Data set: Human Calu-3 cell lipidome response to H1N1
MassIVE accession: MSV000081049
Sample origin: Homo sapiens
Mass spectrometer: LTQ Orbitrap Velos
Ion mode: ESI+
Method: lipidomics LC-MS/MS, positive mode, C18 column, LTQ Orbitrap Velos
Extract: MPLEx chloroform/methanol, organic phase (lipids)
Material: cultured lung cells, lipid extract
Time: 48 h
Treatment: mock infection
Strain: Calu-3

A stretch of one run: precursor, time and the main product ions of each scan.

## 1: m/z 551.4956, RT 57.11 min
Product m/z   intensity
    551.496         100
     95.085          47
    109.100          34
    239.234          25
    123.115          23
     97.100          14
    137.131           9
    111.115           6
    221.224           5
    151.146           4

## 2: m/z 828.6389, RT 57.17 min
Product m/z   intensity
    769.637         100
    184.067          89
    643.629          89
    810.787          72
    770.620          43
    811.727          17
    629.571          17
    490.452          16
    645.551          16
    741.549          16

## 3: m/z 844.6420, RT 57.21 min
Product m/z   intensity
    785.705         100
    184.062          49
    784.953          36
    703.797          33
    826.831          16
    564.336          10
    757.527           6
    578.556           6
    393.865           6
    566.538           5

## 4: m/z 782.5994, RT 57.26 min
Product m/z   intensity
    723.574         100
    599.623          10
    602.965           9
    499.461           7
    724.282           4

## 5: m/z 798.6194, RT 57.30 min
Product m/z   intensity
    183.971         100
    739.471          44
    755.506          27
    185.071          24
    186.063          13
    657.723           6
    615.637           6
    675.586           4
    738.562           4
    591.775           4

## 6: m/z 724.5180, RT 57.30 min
Product m/z   intensity
    361.270         100
    364.257          32
    203.177          13
    119.084           8
    269.223           7
    266.281           7
    129.053           6
    133.100           5
     95.085           4
    105.069           4

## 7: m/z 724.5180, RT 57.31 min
Product m/z   intensity
    600.489         100
    626.692          23
    364.388          11
    458.013          10
    625.557           9
    589.013           8
    301.325           8
    627.549           8
    361.679           8
    512.454           4

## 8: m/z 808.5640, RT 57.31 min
Product m/z   intensity
    749.540         100
    625.579          17
    183.991          11

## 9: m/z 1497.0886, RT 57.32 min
Product m/z   intensity
    733.620         100
    969.952          70
    735.582          67
    737.788          58
    719.687          51
   1132.175          50
    917.582          50
    943.659          48
    707.862          44
    760.557          43

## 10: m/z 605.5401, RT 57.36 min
Product m/z   intensity
     95.084         100
    605.539          72
    109.100          65
     97.100          44
    121.100          37
    135.115          32
    123.115          32
    111.116          21
     93.069          18
    265.249          18

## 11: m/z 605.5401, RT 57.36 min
Product m/z   intensity
    265.215         100
    320.267          53
    266.232          47
    319.246          40
    264.236          40
    263.213          39
    267.229          38
    530.549          33
    321.266          25
    268.249          20

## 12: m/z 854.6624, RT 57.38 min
Product m/z   intensity
    836.982         100
    350.175          56
    845.290          37
    812.551          37
    184.078          36
    603.544          30
    795.511          30
    813.504          28
    488.306          28
    638.761          28

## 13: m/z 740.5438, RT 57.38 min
Product m/z   intensity
    681.474         100
    146.980          48
    740.547          31
    535.501          21
    279.265          14
    557.483          11
    362.272           9
    361.270           6
    363.275           5

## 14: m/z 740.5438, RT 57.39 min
Product m/z   intensity
    681.558         100
    460.241           8
    459.251           5
    682.540           5
    615.564           5

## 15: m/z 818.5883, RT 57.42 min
Product m/z   intensity
    759.558         100
    183.997          71
    550.380          10

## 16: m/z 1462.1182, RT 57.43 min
Product m/z   intensity
    744.646         100
    718.640          87
    758.741          14
    732.646          13
    927.750           8
    901.757           7
   1403.145           6

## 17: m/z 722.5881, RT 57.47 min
Product m/z   intensity
    184.071         100
    185.074          25
    186.075          11
    124.998           6

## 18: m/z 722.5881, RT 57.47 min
Product m/z   intensity
    183.975         100
    185.042          35
    186.004          18

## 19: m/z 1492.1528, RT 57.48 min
Product m/z   intensity
    774.677         100
    718.633          98
    746.662          69
    745.660          66
    771.639          49
    744.667          40
    747.633          39
    720.625          34
    721.654          33
    770.678          29

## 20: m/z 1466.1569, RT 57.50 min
Product m/z   intensity
    721.653         100
    720.669          84
    745.659          70
    744.628          49
    746.668          33
    722.642          30
    759.678          15
    734.721          10
    735.724          10
    928.715           9

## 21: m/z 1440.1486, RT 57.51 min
Product m/z   intensity
    720.647         100
    721.626          58
    719.689          37
    718.672          32
    734.676          15
    722.628           8
    903.696           7
    735.677           7
    733.662           6
    732.656           5

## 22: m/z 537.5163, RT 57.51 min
Product m/z   intensity
    282.275         100
    299.302          27
     95.084          27
    281.292          22
    109.100          19
    537.515          18
    239.233          12
    297.274          11
    123.115          11
     97.100          10

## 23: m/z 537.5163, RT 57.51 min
Product m/z   intensity
    225.179         100
    263.252          56
    239.227          44
    183.223          40
    141.132          37
    365.191          34
    169.143          28
    137.128          21
    156.169          18
    280.779          14

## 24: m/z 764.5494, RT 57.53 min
Product m/z   intensity
    404.469         100
    378.255          38
    387.372          37
    184.079          29
    748.162          27
    746.567          24
    667.533          16
    564.766          14
    638.787          13
    705.536          13

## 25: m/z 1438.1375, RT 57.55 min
Product m/z   intensity
    720.634         100
    718.621          71
    719.651          17
    732.693          15
    734.727          11
    901.690           9
   1379.175           6
    903.707           4

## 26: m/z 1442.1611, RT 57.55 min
Product m/z   intensity
    721.659         100
    720.680          79
    722.657          33
    735.776          18
    734.605          12
    904.887          11
    903.827           8
    720.025           7
    905.801           5
   1382.345           4

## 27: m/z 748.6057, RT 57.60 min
Product m/z   intensity
    184.056         100
    185.021          26
    186.109          14

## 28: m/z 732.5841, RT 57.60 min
Product m/z   intensity
    266.319         100
    292.209          59
    343.220          26
    603.569          17
    184.197          13
    559.021           7

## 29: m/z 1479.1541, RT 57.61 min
Product m/z   intensity
    720.672         100
    760.657          77
    759.706          25
    721.684          25
    734.647          23
    761.627          22
    758.670          21
    718.645          20
    774.720          18
    719.699          16

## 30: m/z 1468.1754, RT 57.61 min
Product m/z   intensity
    721.658         100
    747.649          92
    746.673          77
    720.685          76
    722.652          64
    748.658          59
    761.662          25
    723.668          22
    745.641          21
    735.652          15
